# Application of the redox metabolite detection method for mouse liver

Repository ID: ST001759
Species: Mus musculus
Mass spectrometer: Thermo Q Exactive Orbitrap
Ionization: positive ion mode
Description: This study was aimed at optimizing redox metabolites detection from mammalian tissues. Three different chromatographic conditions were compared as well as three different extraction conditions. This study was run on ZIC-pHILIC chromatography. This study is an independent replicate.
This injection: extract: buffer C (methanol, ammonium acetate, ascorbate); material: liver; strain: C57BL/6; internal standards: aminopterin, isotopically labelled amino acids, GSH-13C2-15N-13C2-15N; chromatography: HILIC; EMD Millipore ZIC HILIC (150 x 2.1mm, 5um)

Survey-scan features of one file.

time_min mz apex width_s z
2.37 385.098 1.0e5 6 -
2.39 268.073 1.1e5 10 -
2.42 316.248 1.8e5 9 -
2.42 758.623 1.6e5 9 -
2.42 174.112 1.5e5 10 -
2.42 87.175 1.4e5 6 -
2.42 759.629 1.4e5 13 -
2.42 488.358 1.3e5 266 -
2.42 297.058 1.3e5 209 -
2.42 144.138 9.3e4 36 -
2.42 270.089 9.2e4 22 -
2.42 256.099 7.6e4 6 -
2.44 438.092 2.4e5 4 -
2.44 235.099 2.2e5 10 -
2.44 347.221 2.1e5 16 -
2.44 302.232 1.8e5 6 -
2.44 639.186 1.8e5 6 -
2.44 349.237 1.8e5 9 -
2.44 196.097 1.4e5 7 -
2.44 172.133 1.1e5 9 -
2.44 139.123 9.6e4 73 -
2.44 223.169 8.7e4 7 -
2.47 239.139 2.9e5 12 -
2.47 414.131 2.7e5 9 -
2.47 256.175 2.1e5 4 -
2.47 224.055 1.5e5 22 -
2.47 839.259 1.4e5 6 -
2.47 399.131 1.4e5 6 -
2.47 302.305 9.4e4 25 -
2.49 240.066 1.2e5 15 -
2.49 120.081 7.4e4 7 -
2.52 179.044 1.5e5 13 -
2.52 534.296 8.3e4 10 -
2.52 166.086 7.0e4 6 -
2.54 219.095 1.9e5 16 -
2.54 386.136 1.7e5 16 -
2.54 256.055 1.1e5 19 -
2.54 238.083 1.0e5 15 -
2.54 295.120 9.4e4 15 -
2.54 142.078 8.2e4 16 -
